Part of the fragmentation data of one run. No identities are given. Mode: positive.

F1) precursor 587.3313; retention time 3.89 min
[133.085,999], [177.111,638], [221.138,234], [229.154,289], [239.147,353], [243.121,324], [261.128,210], [287.151,372], [305.156,262], [327.197,329], [331.173,237], [349.180,221], [393.201,204], [437.234,290]

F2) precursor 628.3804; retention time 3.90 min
[89.063,143], [133.085,999], [155.068,200], [177.111,558], [195.124,357], [215.142,196], [217.105,158], [229.155,151], [239.145,160], [243.124,194], [283.179,169], [287.145,161], [327.197,151], [437.234,146]

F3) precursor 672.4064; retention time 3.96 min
[133.087,894], [175.097,176], [177.112,999], [178.118,222], [221.135,236], [229.115,161], [229.151,286], [239.147,441], [283.176,628], [327.198,204], [331.177,204], [349.187,229], [371.226,271], [437.233,182]

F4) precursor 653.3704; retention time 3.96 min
[133.086,999], [177.112,533], [199.096,219], [217.105,152], [239.149,139], [243.123,150], [283.173,261], [287.147,274], [305.155,234], [331.178,189], [349.178,234], [371.228,169], [375.194,205], [415.251,210]

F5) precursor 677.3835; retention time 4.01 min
[89.061,219], [133.086,999], [177.110,508], [253.116,229], [261.124,187], [267.148,242], [295.137,340], [305.156,199], [327.202,189], [382.163,215], [393.211,439], [424.193,259], [437.230,227], [481.268,180]

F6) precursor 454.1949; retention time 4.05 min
[120.081,62], [166.088,55], [180.102,92], [255.110,63], [256.116,52], [283.107,67], [311.101,747], [312.108,665], [313.112,101], [329.112,736], [330.118,999], [331.125,217], [436.192,49], [454.199,85]

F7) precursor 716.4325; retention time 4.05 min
[133.087,999], [177.112,635], [178.116,215], [217.123,140], [221.135,184], [239.155,131], [240.154,134], [283.175,209], [331.172,204], [349.183,169], [371.225,234], [375.202,339], [419.227,389], [459.280,166]

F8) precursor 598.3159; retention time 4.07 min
[120.078,151], [136.075,596], [171.148,458], [187.078,98], [199.143,999], [234.080,102], [256.144,122], [273.126,99], [292.102,106], [293.149,125], [296.129,118], [434.237,103], [499.744,166], [595.326,102]

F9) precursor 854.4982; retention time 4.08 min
[227.099,197], [228.109,70], [246.147,63], [270.178,311], [271.186,121], [285.127,57], [303.141,61], [340.195,86], [383.265,141], [472.239,999], [473.238,145], [585.333,85], [609.370,76], [722.441,101]

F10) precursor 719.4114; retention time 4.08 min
[89.061,165], [133.087,999], [177.113,765], [195.125,217], [221.141,185], [239.149,173], [283.170,272], [305.151,181], [327.202,213], [331.177,179], [375.201,209], [437.229,170], [481.256,151], [507.278,130]

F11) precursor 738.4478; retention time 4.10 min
[89.061,336], [133.086,999], [177.109,294], [178.114,116], [199.094,117], [221.136,184], [239.146,232], [283.173,116], [297.126,95], [327.203,152], [331.177,122], [371.229,135], [415.256,112], [481.246,126]

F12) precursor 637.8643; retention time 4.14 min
[136.074,71], [171.150,114], [199.142,118], [199.178,436], [200.183,75], [213.160,51], [227.174,999], [228.178,198], [326.244,501], [327.247,59], [397.316,102], [425.313,213], [426.320,83], [489.307,51]

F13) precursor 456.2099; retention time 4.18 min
[108.081,139], [126.091,141], [150.090,204], [168.100,560], [285.118,266], [300.107,128], [311.099,170], [312.105,167], [313.115,999], [314.114,165], [331.122,361], [332.123,112], [438.198,205], [456.206,188]

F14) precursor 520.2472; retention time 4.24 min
[110.070,152], [120.078,134], [136.077,212], [137.025,130], [174.091,97], [237.122,999], [264.137,107], [265.119,349], [303.169,130], [313.194,106], [347.193,118], [382.186,96], [518.235,232], [520.255,100]

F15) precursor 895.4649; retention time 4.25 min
[180.104,73], [187.107,999], [188.112,207], [209.098,58], [213.152,53], [299.139,48], [316.149,355], [317.163,55], [319.139,48], [327.186,55], [428.212,63], [537.206,60], [642.379,49], [895.471,83]

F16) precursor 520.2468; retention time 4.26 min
[86.098,127], [136.077,107], [137.096,115], [139.042,145], [154.051,115], [227.177,139], [235.124,250], [237.123,999], [238.124,147], [257.143,161], [263.136,126], [265.117,130], [285.132,137], [394.169,102]

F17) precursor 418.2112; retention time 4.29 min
[107.049,36], [120.081,63], [144.078,34], [164.072,33], [174.051,49], [180.100,34], [188.070,38], [211.089,37], [222.110,36], [234.093,65], [235.123,214], [294.135,999], [295.137,177], [418.209,31]

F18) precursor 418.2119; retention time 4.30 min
[107.046,55], [120.081,130], [121.090,67], [177.021,45], [191.061,45], [203.105,58], [220.098,65], [235.119,95], [249.139,147], [252.101,62], [261.104,79], [294.135,999], [295.140,251], [296.146,80]

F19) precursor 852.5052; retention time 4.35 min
[166.084,59], [203.132,66], [272.102,56], [301.127,62], [303.164,82], [311.100,49], [394.150,58], [433.159,62], [443.193,76], [444.187,51], [489.207,56], [494.215,58], [576.303,51], [852.508,999]

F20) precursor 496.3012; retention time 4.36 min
[120.079,158], [129.103,85], [139.078,79], [159.081,77], [180.097,62], [181.103,84], [184.071,232], [186.130,85], [191.120,68], [202.082,93], [209.098,73], [398.339,999], [399.341,226], [400.234,68]

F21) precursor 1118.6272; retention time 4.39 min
[425.310,53], [513.236,64], [514.239,49], [531.254,999], [532.258,223], [533.268,47], [560.378,62], [588.367,78], [589.382,79], [694.307,91], [695.326,114], [954.562,44], [972.561,45], [1118.621,435]

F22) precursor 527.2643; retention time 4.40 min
[120.080,128], [130.063,252], [131.068,55], [159.091,41], [159.115,36], [166.089,41], [180.106,41], [188.069,37], [198.105,41], [261.122,115], [265.157,37], [273.122,999], [274.125,112], [401.227,81]

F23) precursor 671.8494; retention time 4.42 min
[136.075,608], [171.148,410], [199.143,999], [200.147,99], [261.120,73], [317.183,103], [362.204,230], [363.213,86], [491.251,100], [491.742,70], [492.253,69], [572.783,80], [573.280,61], [671.849,83]

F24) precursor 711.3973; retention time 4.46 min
[199.144,112], [199.179,473], [227.174,999], [228.179,97], [326.242,891], [327.249,143], [397.314,178], [425.311,406], [426.316,87], [475.290,126], [489.306,202], [560.381,102], [588.377,274], [711.400,118]

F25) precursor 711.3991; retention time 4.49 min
[199.143,150], [199.180,435], [227.175,999], [228.177,102], [326.243,759], [327.244,163], [362.201,130], [397.314,104], [425.312,523], [426.311,106], [475.291,138], [489.304,134], [560.372,102], [588.370,204]

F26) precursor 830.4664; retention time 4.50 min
[86.098,108], [169.132,204], [213.093,88], [215.138,98], [225.123,229], [243.135,281], [279.129,999], [328.221,219], [356.212,856], [395.155,107], [453.268,304], [475.251,393], [476.251,227], [552.342,183]

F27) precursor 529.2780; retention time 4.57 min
[123.042,124], [126.096,75], [130.064,999], [131.066,200], [206.125,71], [224.055,81], [266.139,79], [267.114,117], [269.127,88], [273.117,72], [275.137,364], [365.177,76], [400.220,466], [401.221,128]

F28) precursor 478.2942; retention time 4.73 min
[134.099,68], [163.077,68], [172.075,71], [221.137,73], [231.099,67], [245.194,59], [273.116,66], [277.055,61], [293.131,70], [380.330,999], [381.330,424], [398.342,575], [399.345,152], [478.294,280]

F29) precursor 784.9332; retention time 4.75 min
[199.143,106], [199.179,322], [227.173,839], [228.176,124], [326.242,999], [327.245,190], [397.313,128], [425.310,690], [426.311,215], [475.289,146], [489.303,260], [560.379,112], [588.376,454], [784.932,167]

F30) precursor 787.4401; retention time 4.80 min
[199.179,288], [227.174,918], [228.177,189], [326.242,999], [327.245,174], [425.309,602], [426.313,185], [475.288,170], [489.305,313], [560.380,155], [588.374,484], [589.381,147], [784.937,246], [785.437,155]

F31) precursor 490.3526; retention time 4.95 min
[107.085,209], [121.065,270], [161.100,204], [161.133,443], [162.132,155], [165.093,239], [178.125,155], [255.208,433], [273.221,674], [383.298,440], [412.319,473], [430.331,999], [431.337,452], [490.357,199]

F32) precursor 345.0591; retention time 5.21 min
[110.062,87], [131.051,76], [137.024,105], [228.043,81], [246.051,95], [256.034,132], [272.042,102], [273.035,227], [301.037,90], [302.043,133], [329.023,134], [330.037,999], [331.038,146], [345.060,147]

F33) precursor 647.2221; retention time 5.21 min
[120.081,75], [159.120,66], [345.173,92], [358.079,67], [359.092,81], [450.109,238], [451.122,88], [464.132,113], [479.161,161], [508.115,113], [523.144,999], [524.146,317], [525.153,150], [647.219,271]

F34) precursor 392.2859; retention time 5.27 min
[107.050,369], [134.058,143], [152.069,284], [169.102,50], [188.103,100], [201.138,76], [211.126,61], [212.108,72], [216.127,73], [229.132,999], [243.151,48], [261.160,52], [271.141,72], [289.152,891]

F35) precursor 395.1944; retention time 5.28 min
[107.049,706], [134.059,40], [152.072,109], [188.107,67], [212.103,59], [216.124,57], [226.122,69], [229.131,999], [230.137,202], [243.149,49], [271.140,102], [272.134,42], [289.151,468], [290.157,72]

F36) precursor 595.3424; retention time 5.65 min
[130.087,61], [159.115,59], [165.130,80], [168.097,63], [179.067,77], [180.102,999], [181.105,75], [206.160,61], [253.104,61], [265.172,65], [301.177,70], [303.164,197], [353.277,80], [459.322,66]

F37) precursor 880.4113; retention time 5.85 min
[308.124,862], [309.126,178], [310.139,999], [311.143,172], [326.135,126], [327.136,22]

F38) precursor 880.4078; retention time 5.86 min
[308.123,999], [309.126,203], [310.138,672], [311.141,110], [326.133,119], [327.139,21], [593.257,28]

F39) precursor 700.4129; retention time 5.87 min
[181.084,75], [195.093,71], [285.125,98], [286.136,101], [308.120,999], [309.118,121], [310.135,514], [311.145,86], [326.133,87], [413.175,71], [415.277,359], [416.271,194], [417.216,84], [680.337,76]

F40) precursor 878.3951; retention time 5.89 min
[308.123,999], [309.127,170], [310.138,454], [311.144,60], [326.130,95], [327.137,22], [593.265,30], [594.259,25]

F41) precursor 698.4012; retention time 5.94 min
[86.097,70], [148.009,64], [287.145,82], [307.120,79], [307.187,98], [308.124,273], [309.124,74], [309.151,80], [309.261,75], [311.111,77], [413.265,999], [414.266,132], [415.270,77], [695.455,70]

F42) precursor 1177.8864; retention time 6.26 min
[339.264,35], [357.276,999], [358.280,296], [359.285,38], [375.287,492], [376.290,124], [377.293,21], [393.298,58], [767.579,83], [768.580,38], [785.590,703], [786.592,378], [787.595,90]

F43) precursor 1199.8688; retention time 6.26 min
[415.279,999], [416.283,243], [417.284,40], [433.291,161], [434.293,42], [807.572,791], [808.574,438], [809.581,88]

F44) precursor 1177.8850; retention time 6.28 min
[339.266,29], [357.276,999], [358.279,260], [359.282,45], [375.286,509], [376.288,128], [393.297,45], [767.581,93], [768.577,36], [785.588,680], [786.592,333], [787.595,98]

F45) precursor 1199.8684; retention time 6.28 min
[415.280,999], [416.284,242], [417.284,49], [433.291,164], [434.296,49], [807.575,765], [808.576,399], [809.579,83]

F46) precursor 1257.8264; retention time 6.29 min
[473.239,999], [473.310,37], [474.243,219], [475.239,219], [476.230,21], [829.533,22], [830.557,21], [864.412,25], [865.528,158], [866.534,114], [867.536,41]

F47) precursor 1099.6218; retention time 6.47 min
[210.099,44], [215.170,45], [267.274,54], [453.296,31], [510.316,55], [528.322,78], [569.289,48], [570.265,36], [571.324,33], [572.295,999], [573.302,244], [573.377,42], [649.408,34], [1096.463,32]

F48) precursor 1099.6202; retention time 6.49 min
[261.158,47], [275.200,59], [351.221,47], [367.193,53], [492.316,57], [493.316,46], [510.316,84], [528.333,71], [529.347,45], [553.397,45], [568.291,45], [572.298,999], [573.300,436], [574.300,116]

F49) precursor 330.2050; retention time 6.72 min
[98.060,121], [104.063,51], [107.053,60], [133.064,109], [135.043,999], [136.051,58], [140.085,56], [153.131,56], [154.082,52], [157.104,50], [161.052,86], [165.115,72], [195.082,91], [208.169,53]

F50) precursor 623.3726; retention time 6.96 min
[127.073,141], [154.052,139], [166.049,358], [180.065,242], [194.090,143], [217.158,215], [295.170,196], [349.195,259], [586.354,261], [604.364,982], [605.367,386], [606.367,236], [621.344,181], [623.372,999]

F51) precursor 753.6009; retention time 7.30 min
[135.116,50], [149.132,89], [163.147,71], [177.162,65], [195.136,89], [209.152,56], [223.168,46], [245.224,47], [249.182,70], [263.198,71], [323.271,96], [341.281,160], [359.291,999], [360.294,275]

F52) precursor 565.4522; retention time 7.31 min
[135.117,90], [149.131,119], [163.146,73], [191.178,72], [195.134,134], [209.149,71], [231.210,67], [245.225,72], [263.200,82], [323.270,125], [341.282,189], [359.290,999], [360.295,231], [361.297,113]

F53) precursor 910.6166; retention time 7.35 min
[215.085,59], [264.066,42], [317.166,46], [395.276,56], [399.195,48], [493.267,50], [495.326,51], [531.826,47], [533.267,74], [534.317,999], [535.321,431], [536.335,150], [537.317,59], [907.543,43]

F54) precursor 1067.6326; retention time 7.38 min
[342.306,53], [421.177,50], [494.309,47], [534.319,74], [536.338,62], [553.269,116], [554.287,177], [555.271,63], [555.331,51], [556.297,999], [557.294,431], [557.391,48], [559.296,47], [1067.641,71]

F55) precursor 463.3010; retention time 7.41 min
[93.071,62], [113.096,86], [151.071,160], [165.052,58], [173.070,61], [179.067,107], [179.177,60], [191.106,88], [197.131,72], [215.030,61], [275.149,75], [289.802,76], [295.158,62], [463.302,999]

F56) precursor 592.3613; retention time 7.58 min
[82.074,77], [95.086,136], [119.087,218], [121.104,99], [153.042,78], [163.146,96], [187.144,151], [215.187,70], [237.104,84], [295.114,144], [347.270,76], [387.309,89], [459.299,68], [592.360,999]

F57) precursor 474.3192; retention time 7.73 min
[104.048,73], [107.085,64], [109.102,90], [132.044,98], [134.059,106], [135.114,47], [137.103,55], [160.037,121], [178.049,702], [179.053,65], [196.060,999], [197.061,103], [201.165,85], [219.175,56]

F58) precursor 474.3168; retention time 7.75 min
[131.085,81], [132.044,65], [134.062,142], [135.028,59], [135.077,57], [141.137,69], [153.045,96], [160.044,176], [165.086,72], [173.135,69], [178.049,675], [179.048,55], [187.148,118], [196.059,999]

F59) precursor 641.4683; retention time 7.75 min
[156.104,85], [179.104,78], [183.061,155], [193.080,78], [209.077,124], [251.111,86], [253.100,102], [321.238,137], [341.155,183], [342.335,95], [343.219,999], [344.224,220], [579.315,80], [597.178,91]

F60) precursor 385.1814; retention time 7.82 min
[81.070,73], [86.095,62], [131.050,267], [133.060,114], [135.044,999], [136.046,190], [149.063,94], [152.071,54], [161.132,65], [181.083,100], [185.059,54], [214.098,55], [368.258,175], [369.257,62]

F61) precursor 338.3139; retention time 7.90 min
[268.297,999], [269.301,112], [270.307,21], [310.316,21], [338.316,156]

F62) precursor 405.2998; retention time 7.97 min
[95.087,32], [100.075,25], [123.080,105], [124.088,26], [151.075,999], [152.079,169], [163.108,40], [171.061,25], [173.085,28], [177.083,32], [178.098,31], [187.107,29], [191.106,216], [205.093,26]

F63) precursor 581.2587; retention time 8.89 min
[193.084,246], [209.077,157], [235.087,122], [267.121,119], [271.119,124], [307.148,214], [311.142,125], [337.161,115], [339.180,105], [533.265,146], [534.258,979], [535.275,294], [579.277,115], [581.257,999]

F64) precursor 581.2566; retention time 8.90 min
[107.089,97], [111.077,100], [123.039,123], [137.056,75], [181.080,73], [237.106,75], [293.171,93], [295.148,105], [325.158,76], [519.227,97], [533.246,197], [534.257,999], [535.269,318], [581.254,676]

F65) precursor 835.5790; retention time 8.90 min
[136.040,79], [137.057,113], [154.051,59], [211.087,59], [221.119,35], [291.140,36], [320.182,40], [385.177,35], [400.283,40], [417.210,39], [418.241,42], [418.292,999], [419.296,220], [487.217,44]

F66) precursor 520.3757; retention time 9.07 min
[97.068,73], [137.099,79], [181.085,133], [223.087,77], [235.130,95], [244.096,90], [256.127,73], [289.212,70], [387.204,80], [431.349,72], [502.360,596], [503.368,118], [504.371,88], [520.374,999]

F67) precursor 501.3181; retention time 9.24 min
[123.086,53], [133.018,53], [176.003,68], [183.061,146], [197.074,52], [209.074,66], [220.137,60], [237.110,53], [239.088,73], [253.133,53], [255.119,55], [277.136,53], [499.350,71], [501.318,999]

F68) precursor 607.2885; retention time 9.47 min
[161.098,23], [193.085,23], [251.124,22], [460.226,25], [461.229,35], [462.238,19], [505.220,23], [520.250,19], [547.264,277], [548.271,106], [575.274,37], [578.250,20], [579.291,23], [607.288,999]

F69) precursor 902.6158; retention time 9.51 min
[269.139,40], [321.258,47], [339.270,76], [357.275,71], [385.188,41], [492.312,999], [493.312,290], [494.330,47], [510.324,77], [848.585,56], [866.583,53], [866.638,40], [884.596,80], [902.622,80]

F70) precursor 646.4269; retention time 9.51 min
[123.041,131], [137.057,177], [193.083,89], [197.079,94], [209.075,130], [234.148,279], [237.106,124], [262.142,217], [280.149,263], [335.139,84], [341.156,148], [534.300,107], [586.404,194], [646.426,999]

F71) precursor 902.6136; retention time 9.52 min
[269.134,48], [339.261,82], [357.274,110], [474.303,46], [492.306,999], [493.309,303], [494.314,75], [510.311,84], [511.323,42], [849.586,50], [866.589,46], [884.594,74], [885.600,49], [902.603,100]

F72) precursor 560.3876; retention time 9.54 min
[123.039,191], [177.084,134], [181.078,160], [197.076,149], [209.076,120], [223.094,167], [236.122,221], [283.111,142], [313.157,101], [446.258,112], [448.257,166], [449.265,102], [500.368,122], [560.383,999]

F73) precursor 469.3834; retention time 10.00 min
[91.056,68], [120.080,71], [123.037,86], [123.077,96], [135.116,67], [153.048,81], [178.090,69], [209.074,85], [219.136,78], [223.091,145], [235.038,76], [263.120,77], [267.155,77], [469.383,999]

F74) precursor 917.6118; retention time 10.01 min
[415.174,834], [416.176,351], [471.238,850], [472.241,304], [527.300,999], [528.305,429], [563.232,193], [581.238,604], [582.241,224], [619.295,201], [637.304,430], [675.349,192], [731.413,187], [749.411,130]

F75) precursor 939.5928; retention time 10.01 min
[123.044,72], [195.097,41], [219.167,50], [267.126,43], [323.144,35], [345.154,34], [415.176,40], [472.240,62], [527.293,48], [528.299,116], [582.236,47], [750.438,68], [752.439,59], [939.591,999]

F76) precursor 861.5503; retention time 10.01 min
[415.170,931], [416.179,208], [471.234,882], [472.236,249], [527.299,999], [528.296,173], [563.226,288], [564.228,130], [581.234,466], [582.240,156], [619.291,195], [637.295,123], [675.346,148], [731.408,173]

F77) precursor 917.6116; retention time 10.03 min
[415.169,840], [416.170,199], [471.230,831], [472.236,180], [527.291,999], [528.295,371], [563.222,210], [581.228,607], [582.238,173], [619.283,199], [637.292,356], [675.346,146], [693.359,140], [731.406,122]

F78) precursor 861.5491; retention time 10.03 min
[415.174,999], [416.177,320], [471.237,973], [472.241,190], [527.302,767], [528.308,238], [563.228,213], [564.231,113], [581.235,340], [583.361,136], [619.289,180], [620.295,122], [637.298,188], [731.421,110]

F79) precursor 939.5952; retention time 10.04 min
[97.101,41], [181.079,50], [416.168,52], [471.223,64], [527.293,105], [528.301,78], [531.235,38], [581.235,47], [638.287,54], [640.421,48], [693.353,41], [695.375,44], [750.420,42], [939.596,999]

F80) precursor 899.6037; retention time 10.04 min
[123.041,57], [123.080,89], [147.128,64], [207.129,57], [219.176,199], [220.183,85], [229.200,64], [263.135,67], [375.236,58], [381.234,65], [396.206,89], [397.215,61], [455.248,65], [899.612,999]

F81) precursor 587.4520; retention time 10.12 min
[165.085,96], [177.088,999], [178.091,133], [181.081,105], [193.117,237], [223.092,116], [251.126,81], [309.197,105], [329.157,87], [337.227,118], [381.187,75], [441.305,78], [569.452,77], [585.473,83]

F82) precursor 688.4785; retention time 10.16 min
[121.064,85], [197.080,97], [209.076,126], [216.133,109], [255.119,234], [281.133,88], [305.173,90], [309.156,104], [323.146,99], [325.166,158], [329.154,90], [628.455,238], [686.451,132], [688.478,999]

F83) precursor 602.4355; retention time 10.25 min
[99.041,119], [113.058,84], [137.064,91], [197.070,87], [209.073,104], [279.117,104], [332.175,89], [376.159,87], [379.181,97], [488.289,173], [490.307,292], [491.309,152], [600.415,314], [602.430,999]

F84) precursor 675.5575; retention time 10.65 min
[123.081,105], [135.119,190], [137.061,102], [183.058,92], [193.122,93], [229.191,117], [247.241,153], [265.250,219], [283.263,114], [339.269,143], [353.153,101], [357.281,999], [358.294,232], [673.505,112]

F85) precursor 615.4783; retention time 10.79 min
[121.059,103], [177.087,999], [178.091,77], [181.081,126], [183.063,94], [193.118,556], [197.078,96], [249.145,98], [251.123,108], [253.153,79], [265.176,83], [309.202,210], [311.144,83], [337.232,311]

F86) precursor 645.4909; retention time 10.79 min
[123.041,119], [155.106,121], [165.049,100], [177.085,999], [183.056,103], [193.120,319], [197.081,106], [237.110,98], [255.120,349], [265.177,276], [309.203,104], [310.207,114], [329.160,158], [337.231,137]

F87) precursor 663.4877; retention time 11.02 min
[95.089,88], [111.082,86], [123.041,122], [195.100,181], [253.110,95], [323.173,91], [329.146,99], [337.134,86], [363.163,97], [387.199,93], [421.266,138], [576.450,169], [661.501,85], [663.488,999]

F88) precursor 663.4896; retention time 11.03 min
[123.038,87], [128.028,85], [135.114,92], [137.056,175], [195.100,143], [211.094,95], [235.127,89], [309.142,78], [347.185,77], [386.184,85], [421.270,251], [422.272,92], [576.451,142], [663.488,999]

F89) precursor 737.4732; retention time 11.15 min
[123.039,85], [185.129,70], [195.096,69], [197.085,123], [209.078,87], [308.147,199], [369.183,80], [387.178,76], [393.193,120], [403.223,84], [629.430,80], [734.528,349], [735.527,316], [737.472,999]

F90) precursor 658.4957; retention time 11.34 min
[181.085,64], [251.082,64], [280.264,97], [281.131,88], [281.259,80], [307.142,68], [308.260,80], [337.123,72], [432.236,80], [434.243,81], [545.366,69], [546.368,195], [656.484,181], [658.495,999]

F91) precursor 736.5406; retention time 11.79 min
[164.074,114], [239.086,79], [255.123,90], [329.148,91], [339.179,86], [351.130,79], [362.242,114], [367.171,98], [379.206,77], [391.196,70], [409.186,77], [453.240,76], [521.393,78], [736.537,999]

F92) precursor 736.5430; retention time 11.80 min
[146.999,80], [181.082,136], [209.080,78], [211.082,94], [221.119,77], [236.065,96], [271.091,80], [277.091,103], [293.133,70], [313.151,155], [328.150,76], [377.233,72], [461.342,96], [736.543,999]

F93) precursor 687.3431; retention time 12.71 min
[123.040,949], [137.055,604], [181.083,636], [195.097,626], [197.076,630], [211.093,434], [237.106,563], [253.101,522], [255.115,498], [325.159,437], [329.154,772], [341.153,448], [385.181,587], [685.436,999]

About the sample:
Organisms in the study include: Homo sapiens, Bacteria
MS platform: Orbitrap Fusion
Preparation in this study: Fecal samples; TMT MS3 quantitative proteomics on Orbitrap Fusion; metabolomics by LC-MS/MS on Bruker Maxis qTOF.
Title: UC Severity Multiomics MSV000082094
